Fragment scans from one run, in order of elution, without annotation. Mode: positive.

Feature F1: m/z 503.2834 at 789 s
#m/z;intensity
80.9481;36
82.9437;110
90.9769;29
132.9926;29
164.9183;32
198.0661;33
208.8994;26
216.9254;55
218.9350;23
222.9734;26
241.1086;41
242.8446;24
254.0694;46
258.8221;30
269.9448;32
274.9730;33
289.0991;23
320.8640;47
335.8887;27
372.1083;26
389.9840;27
392.8804;27
399.2337;46
414.2921;26
417.2213;36
455.9141;35
457.2793;55
458.1921;40
458.3033;49
474.8893;29
478.3263;30
478.5077;67
500.9976;49
501.2715;26
501.3391;158
503.2816;999

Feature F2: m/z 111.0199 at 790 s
#m/z;intensity
80.0002;359
88.9901;415
97.0095;898
98.0058;786
106.0143;999
109.0166;528
111.0167;202

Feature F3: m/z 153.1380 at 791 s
#m/z;intensity
124.0916;45
125.1044;34
153.1371;999

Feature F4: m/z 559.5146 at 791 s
#m/z;intensity
82.9476;30
87.0418;23
135.0080;31
162.9926;24
184.8868;36
184.9779;21
202.9932;23
206.1477;36
230.9831;25
232.0631;23
235.9052;24
272.1424;21
276.8442;23
326.0645;20
326.8781;25
353.2327;24
388.1000;34
388.8014;21
394.9893;23
401.2121;31
409.0220;20
420.7863;35
429.9997;24
457.2711;32
458.2580;20
468.3788;27
515.3272;52
527.4139;25
531.3455;25
554.7936;23
556.3142;20
556.3452;30
556.3904;25
557.2393;22
557.3744;25
559.5175;999

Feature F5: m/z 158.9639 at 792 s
#m/z;intensity
90.9767;999
98.0710;50

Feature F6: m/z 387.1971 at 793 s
#m/z;intensity
80.9460;197
82.9457;164
89.0600;85
90.9503;74
132.9847;49
137.0304;60
158.9625;60
162.9089;71
176.1475;60
181.9492;60
184.8795;57
190.9711;49
201.0451;55
216.9240;333
218.8724;57
218.9148;60
219.9207;65
229.0525;74
232.9772;60
235.0517;82
249.7919;117
264.9803;60
276.9979;71
283.1535;131
284.9091;71
304.9788;55
319.0036;71
327.0547;57
329.2079;85
341.1944;90
362.9572;55
383.3052;60
385.2076;85
385.2592;576
385.6861;60
387.1967;999

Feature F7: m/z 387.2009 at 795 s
#m/z;intensity
80.9476;95
90.9808;47
171.0228;32
175.9348;38
180.9633;85
186.0056;18
196.0062;28
196.8652;35
216.9214;143
218.8526;27
218.9142;80
250.8639;42
258.8112;30
266.9190;37
284.8497;45
301.1256;47
316.9114;25
318.8555;30
318.9586;43
320.2226;37
320.2659;25
322.8689;32
326.8103;32
328.2282;27
329.1647;48
340.9217;32
341.1957;61
342.2090;37
344.7598;37
362.9493;27
375.0984;20
384.9802;20
385.2527;376
387.1997;999

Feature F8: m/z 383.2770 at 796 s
#m/z;intensity
80.9481;83
82.9369;40
87.0466;203
90.9775;70
132.9827;80
170.0312;77
183.0184;57
197.1193;40
200.8612;80
214.0493;70
214.9760;80
216.7903;73
216.9216;446
217.9238;60
218.9164;83
223.1380;60
248.0867;137
256.0499;83
263.0356;80
298.1912;83
305.0004;57
309.2184;53
316.9950;90
323.2115;80
338.3462;87
341.1959;146
346.8782;83
362.8239;67
381.0047;70
383.2757;999

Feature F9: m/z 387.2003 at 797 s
#m/z;intensity
80.9469;242
90.9763;45
91.9713;43
122.9811;43
132.9833;49
139.0733;53
164.1231;38
178.1454;32
181.9507;43
216.9163;72
218.9190;106
222.8711;38
251.0564;57
267.9779;42
268.9787;38
272.0210;79
283.1514;28
284.1572;40
285.0549;40
285.7601;40
306.8176;36
318.9356;40
318.9795;43
328.9952;47
338.8842;32
338.9191;53
340.3459;55
341.1938;36
342.7798;34
343.7836;64
381.9265;42
384.9616;38
384.9851;36
385.2543;408
385.3155;40
387.1992;999

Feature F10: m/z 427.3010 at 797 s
#m/z;intensity
80.9364;62
90.9766;138
158.9652;36
161.0159;38
190.9042;33
196.8681;45
226.9588;150
258.8191;45
259.9746;33
260.9590;97
266.1820;33
272.9786;52
290.8295;43
295.0903;43
302.9611;71
310.9704;50
358.7964;66
358.9495;64
362.9231;66
381.3211;38
382.2694;50
382.3221;36
385.2357;93
386.2572;47
410.9748;52
423.8400;40
424.4438;43
425.2030;38
425.2753;40
425.3436;43
427.3036;999

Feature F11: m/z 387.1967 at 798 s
#m/z;intensity
80.9472;150
132.9814;46
134.9982;90
149.0322;40
164.0786;35
173.0887;35
176.9413;48
184.9850;50
216.9270;115
217.0471;35
218.0713;48
218.9230;100
242.8442;35
270.9835;27
276.9876;31
283.1574;67
285.1538;25
304.9926;69
316.9142;37
319.0516;39
320.9711;46
321.2368;29
323.8513;40
327.1520;60
328.1472;60
330.9382;42
341.1890;127
345.0006;46
347.0516;21
349.0306;44
365.0681;44
385.2267;106
385.2545;402
385.3016;73
387.1996;999

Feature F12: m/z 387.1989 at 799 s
#m/z;intensity
80.9460;44
82.9448;36
90.9760;41
123.0329;33
161.0115;29
175.9560;38
184.9771;34
190.9090;62
200.8632;42
208.9200;39
216.8829;34
216.9206;142
218.9237;70
240.8517;26
260.9514;26
261.9188;41
270.9606;28
283.1583;131
329.0890;38
341.1953;70
344.9680;78
345.9177;36
347.8205;18
349.2813;33
364.1929;42
366.9693;29
384.9721;20
385.1518;39
385.1906;72
385.2586;379
387.1992;999

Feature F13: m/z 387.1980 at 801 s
#m/z;intensity
80.9472;58
82.9466;44
121.1040;29
181.8765;21
184.8848;25
184.9770;43
216.9266;70
218.9176;50
232.9123;31
260.9313;32
318.9694;19
321.1249;24
339.3423;21
341.1918;31
342.1941;63
349.0097;31
385.0472;27
385.1582;23
385.2072;23
385.2551;189
385.3148;50
385.3648;20
387.2000;999

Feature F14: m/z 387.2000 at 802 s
#m/z;intensity
80.9479;269
82.9448;204
89.0597;123
90.9775;251
135.0003;99
141.9945;111
162.9960;88
184.8831;82
213.0581;76
216.9216;280
218.9197;292
220.8452;111
220.9658;88
296.3280;99
302.8378;164
304.9590;82
308.9477;123
315.0623;123
320.8543;152
326.0298;123
339.3347;134
339.3589;93
341.1883;286
342.1884;193
385.1372;93
385.2466;999
385.2937;321

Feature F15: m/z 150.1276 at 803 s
#m/z;intensity
80.9482;62
82.9452;325
91.0508;89
111.0498;59
125.9939;52
135.1068;128
150.1264;999

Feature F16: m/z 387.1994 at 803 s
#m/z;intensity
80.9473;86
180.9124;47
184.9774;22
213.1105;27
216.9220;148
218.9204;98
225.9587;31
283.1585;36
288.9425;30
295.1759;34
297.8891;37
304.9798;22
316.9973;30
320.8590;36
328.9953;37
339.3479;30
341.1293;56
341.1942;105
348.9793;37
353.2315;58
385.0837;33
385.2570;295
385.3006;59
387.1974;999

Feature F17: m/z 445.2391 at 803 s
#m/z;intensity
80.9479;50
82.9443;38
90.9739;121
107.9655;40
129.9460;64
162.9969;47
184.8842;45
190.9026;29
200.9516;35
212.1916;31
214.9244;35
215.0422;43
216.9231;68
218.9165;59
226.9542;36
242.8443;73
252.9910;35
260.9438;38
274.8809;78
310.8500;38
318.8423;29
321.9321;29
329.9903;38
341.1898;73
342.1951;33
342.7687;40
353.2116;54
362.9286;57
385.2280;47
399.2394;31
402.9963;42
404.9666;36
442.9407;29
443.2961;168
443.3293;130
445.2380;999

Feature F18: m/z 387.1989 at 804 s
#m/z;intensity
80.9466;93
82.9471;86
90.9709;29
134.0883;29
148.9370;34
152.9503;36
168.0536;63
190.8992;45
190.9801;32
198.8618;41
205.0045;34
207.2150;30
208.9162;36
216.9252;104
217.9230;36
218.9107;34
237.0062;43
240.2023;68
258.8028;64
302.9821;55
304.9748;61
320.8584;39
320.9512;34
323.2298;45
325.9722;34
329.9144;25
341.1921;98
342.1962;45
369.9374;32
381.9714;23
385.1602;39
385.2008;25
385.2526;572
385.2858;157
387.2010;999

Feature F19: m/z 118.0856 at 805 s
#m/z;intensity
116.9707;373
117.0684;96
117.1093;40
117.9798;89
118.0453;89
118.0861;999
118.1190;89

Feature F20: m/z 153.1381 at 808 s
#m/z;intensity
152.0426;28
152.1175;46
153.1048;231
153.1379;999

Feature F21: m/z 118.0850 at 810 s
#m/z;intensity
114.9587;58
118.0870;999

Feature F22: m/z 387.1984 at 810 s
#m/z;intensity
80.9469;127
82.9298;52
90.9772;40
106.0886;40
118.9696;35
159.9678;30
184.8835;30
184.9928;68
190.8789;35
190.9049;32
216.9271;147
216.9827;35
217.9264;27
218.9212;33
222.9818;30
236.9351;30
238.8674;52
250.8735;32
296.3266;33
304.9720;27
317.0638;43
329.1486;20
330.9218;33
331.1867;33
341.1949;130
385.1717;22
385.1977;38
385.2620;197
387.2007;999

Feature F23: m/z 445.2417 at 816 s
#m/z;intensity
80.9516;81
82.9428;51
87.0449;55
90.9744;51
118.8861;35
118.9534;31
143.9999;35
174.0211;65
174.9617;39
179.0995;28
184.8867;81
187.1107;45
206.0363;67
206.8995;45
216.9191;157
217.0736;37
218.9188;94
231.9288;41
237.9749;33
242.9249;31
277.8773;39
282.8233;59
292.9786;41
297.9341;65
345.1476;28
360.7747;39
396.9450;35
397.1183;43
398.8838;31
399.2567;90
400.2275;37
443.0039;45
443.2713;77
443.3022;149
443.3253;128
445.2393;999

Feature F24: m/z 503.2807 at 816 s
#m/z;intensity
82.9441;69
98.9190;23
107.9657;70
136.9820;47
141.0501;31
145.0040;51
148.9384;43
184.8619;34
193.0782;30
195.8959;32
196.8676;24
203.0637;31
208.8924;74
216.9255;24
218.9166;23
238.8517;24
242.9366;24
300.1676;28
302.8117;30
310.8278;27
334.8313;30
353.2272;27
382.9563;32
389.0132;35
405.8129;24
411.2594;24
434.8081;38
445.2442;36
455.9724;28
457.2722;69
458.2824;55
459.2662;28
500.9947;24
501.3365;112
501.3766;31
503.2826;999

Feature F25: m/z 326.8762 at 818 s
#m/z;intensity
90.9749;706
97.0990;165
111.0799;78
115.9567;87
126.1397;105
133.9709;128
135.0013;211
148.9582;73
158.9638;999
190.8989;101
192.0918;119
217.1054;105
228.9035;234
234.9044;82
238.8908;82
253.8852;78
253.9068;133
258.8544;156
260.9491;87
261.0614;82
261.8877;321
263.8880;119
263.9689;115
275.1581;73
279.9019;257
283.1505;115
285.8986;147
286.8990;110
286.9816;78
297.0872;60
311.2222;142
325.2676;151
325.3348;225

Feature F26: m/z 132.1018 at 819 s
#m/z;intensity
86.0803;362
86.0965;999
88.0040;586
88.9938;362
91.0069;431
97.0085;672
98.0065;517
111.0164;689
112.0192;844
121.9645;672

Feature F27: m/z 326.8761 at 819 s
#m/z;intensity
80.9508;124
82.9428;220
90.9758;999
135.0005;131
158.9658;655
162.0109;76
182.8906;186
184.9823;83
190.9014;193
206.8910;117
216.9238;193
233.9086;158
236.9758;131
248.9018;90
251.8895;158
259.1272;145
261.8864;186
263.2310;131
263.8940;158
279.9048;103
283.1540;234
304.9162;90
312.1176;138
325.2749;138

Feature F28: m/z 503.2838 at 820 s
#m/z;intensity
80.9473;66
90.9756;120
113.0724;47
133.9948;49
143.0881;79
160.0293;56
162.9990;49
176.0431;47
190.9821;88
214.9689;49
216.9343;49
218.9209;91
245.1108;88
276.8079;52
284.8142;54
290.9211;88
296.8713;59
296.9513;54
297.8993;54
298.9714;47
319.0546;49
342.7750;59
368.7941;66
379.0055;74
379.1917;54
399.1998;59
417.1046;69
418.9984;56
432.9819;64
445.2478;54
454.8839;49
457.2741;174
499.0218;54
500.3703;56
501.3273;155
503.2836;999

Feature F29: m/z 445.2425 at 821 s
#m/z;intensity
80.9486;129
90.9731;40
107.9684;118
134.9988;34
142.8996;31
148.9279;44
150.9973;33
153.0629;40
174.0467;31
190.9061;44
198.8579;33
208.8833;31
216.9033;37
218.9141;37
238.0103;44
254.9794;30
255.2883;44
258.1432;34
267.1206;37
278.8987;47
299.1540;40
308.8549;33
308.8915;37
309.1414;37
326.8089;33
352.8206;31
362.8817;31
364.1237;40
399.2400;85
400.2374;42
404.9680;37
407.0013;36
443.1864;51
443.3320;126
443.7044;31
445.2396;999

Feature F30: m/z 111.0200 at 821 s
#m/z;intensity
101.0111;187
106.0138;999
108.8816;115

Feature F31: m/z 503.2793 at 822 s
#m/z;intensity
80.9463;90
87.0459;80
90.9762;48
96.9185;57
107.9688;107
134.9950;59
135.9969;54
138.9053;61
165.9196;48
184.8857;48
184.9777;63
216.9193;136
226.9491;73
238.0764;57
249.1832;57
298.8763;61
299.0922;54
300.0176;59
303.1426;59
353.2263;50
354.0747;50
365.0144;52
382.9970;67
388.9555;59
399.2351;88
400.2433;92
408.4166;80
411.2733;52
457.2744;331
457.9962;50
458.0833;52
461.0351;61
479.3490;50
500.2701;59
501.3354;186
503.2856;999

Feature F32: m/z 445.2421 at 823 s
#m/z;intensity
80.9467;88
90.9765;37
107.9685;56
133.9973;33
158.9622;60
184.9771;30
206.8951;58
208.8893;44
216.9218;164
218.9202;41
226.9530;55
233.1750;44
242.8499;51
260.9456;43
275.9503;22
276.8703;40
284.8120;29
304.8952;38
307.0153;27
308.9524;27
316.9936;34
317.9008;26
318.8328;26
374.8164;29
380.9995;22
381.9697;30
385.2426;23
393.9170;30
399.2429;49
404.9644;23
411.1319;21
442.2272;26
443.2540;36
443.2966;183
443.3326;95
445.2394;999

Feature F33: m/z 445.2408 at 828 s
#m/z;intensity
80.9493;45
90.9710;74
107.9704;37
140.0672;58
184.8928;26
201.0514;35
206.8898;29
208.8889;41
216.9208;52
218.8882;28
218.9278;34
227.9545;40
240.9018;26
242.8505;25
251.0021;41
252.9642;43
255.1614;32
256.8146;25
276.9535;25
278.8070;28
310.8893;31
318.9934;25
320.1350;26
354.7976;31
384.8478;31
386.9876;37
387.1989;37
399.2363;214
400.2381;98
401.9477;43
406.3362;26
425.0157;28
433.8230;28
443.2809;66
443.3292;98
445.2403;999

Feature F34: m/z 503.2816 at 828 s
#m/z;intensity
80.9478;38
82.9424;49
90.9740;33
135.0020;33
162.9960;54
167.9229;49
172.9787;40
176.0619;36
181.2145;58
200.9520;53
206.8937;40
216.9264;44
227.0621;33
241.1120;49
264.8489;82
268.9722;58
298.9664;33
332.9525;36
334.8230;36
339.1367;44
344.7985;42
365.0165;36
369.8807;33
370.7964;54
391.1617;34
399.2348;34
400.2658;38
418.7449;38
431.9039;34
439.0168;33
442.9275;38
457.2770;181
460.9987;47
479.8735;45
501.3321;129
503.2833;999

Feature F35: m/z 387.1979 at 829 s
#m/z;intensity
80.9477;70
82.9459;19
87.9810;34
90.9775;49
129.1044;21
134.9989;19
138.9782;30
139.0710;18
175.0350;23
176.9850;39
216.9213;201
217.9276;42
218.9039;50
218.9261;71
233.9095;22
238.8591;19
259.9656;21
262.0281;22
315.0239;21
317.8056;18
318.9487;23
322.9607;23
328.9958;26
341.1930;57
341.9819;37
342.1911;42
343.9607;18
344.9472;21
361.8616;23
370.3137;24
385.1219;23
385.2557;429
385.3142;41
387.1980;999

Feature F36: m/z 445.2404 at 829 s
#m/z;intensity
80.9506;50
82.9460;33
150.9277;30
174.1008;30
176.0763;45
184.9808;33
192.9680;27
205.0914;47
208.8972;42
216.9211;139
242.8460;36
250.9891;29
258.9268;29
274.8600;24
278.8262;24
278.8726;41
283.1355;29
288.9498;32
314.8829;33
316.9226;47
319.0544;29
329.1523;39
341.1919;38
342.7684;32
375.0153;26
376.9397;27
381.0284;32
388.1708;36
399.2212;97
400.1837;54
400.2480;39
404.7563;27
408.0011;41
426.3174;38
443.3450;39
445.2387;999

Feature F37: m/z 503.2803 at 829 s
#m/z;intensity
80.9478;221
107.9662;48
134.9959;53
140.8924;48
162.9814;53
184.8946;67
218.9110;48
226.9531;75
264.8500;164
273.0420;70
284.9165;67
288.9479;60
308.8770;60
315.1794;63
332.8354;53
333.8309;72
334.1264;63
334.8244;60
337.1096;60
342.7848;65
378.9754;70
387.7891;72
399.2342;72
411.2707;106
434.9751;75
455.2361;58
457.2801;89
458.9753;63
459.4408;53
460.9943;65
463.9929;58
485.3100;55
501.2758;51
501.3278;96
501.3613;108
503.2823;999

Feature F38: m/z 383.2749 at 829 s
#m/z;intensity
80.9464;184
82.9449;156
87.0467;88
89.0440;73
90.9781;78
120.9868;52
125.0912;54
132.9914;47
134.0160;70
142.9819;62
148.0010;52
186.0526;42
204.1234;73
216.9229;431
225.0201;88
244.9230;62
245.0719;57
254.8451;57
282.9390;34
286.0889;88
297.1223;54
314.9931;44
323.1629;44
323.9169;34
338.3280;91
340.7994;42
342.2372;52
348.7940;42
349.1657;44
360.8830;49
381.2875;57
381.3313;49
383.2726;999

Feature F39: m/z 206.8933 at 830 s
#m/z;intensity
80.9466;999
82.9438;118
123.0473;108
136.9737;256
137.1095;207
138.9093;54
149.1188;113
160.0054;113
165.1107;108
166.0996;84
168.1112;89
170.9328;113

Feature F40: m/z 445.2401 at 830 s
#m/z;intensity
80.9468;157
82.9434;76
90.9758;76
107.9606;54
135.0062;53
158.9641;53
172.9779;34
186.9585;48
206.8926;33
208.8477;37
209.0844;40
216.9268;62
218.8965;36
226.2846;37
226.9551;42
233.9123;36
246.9604;44
277.0670;37
278.9009;45
283.2780;40
302.7979;40
310.9884;57
342.1745;50
342.7748;37
381.1962;39
382.8546;42
397.1878;36
399.2260;67
401.9789;37
402.9898;47
419.9879;34
443.0936;44
443.1754;64
443.2743;33
443.3259;79
445.2407;999

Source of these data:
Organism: Mus musculus
Instrument: Bruker impact HD (Q-TOF)
Time: embryonic day 17.5
Title: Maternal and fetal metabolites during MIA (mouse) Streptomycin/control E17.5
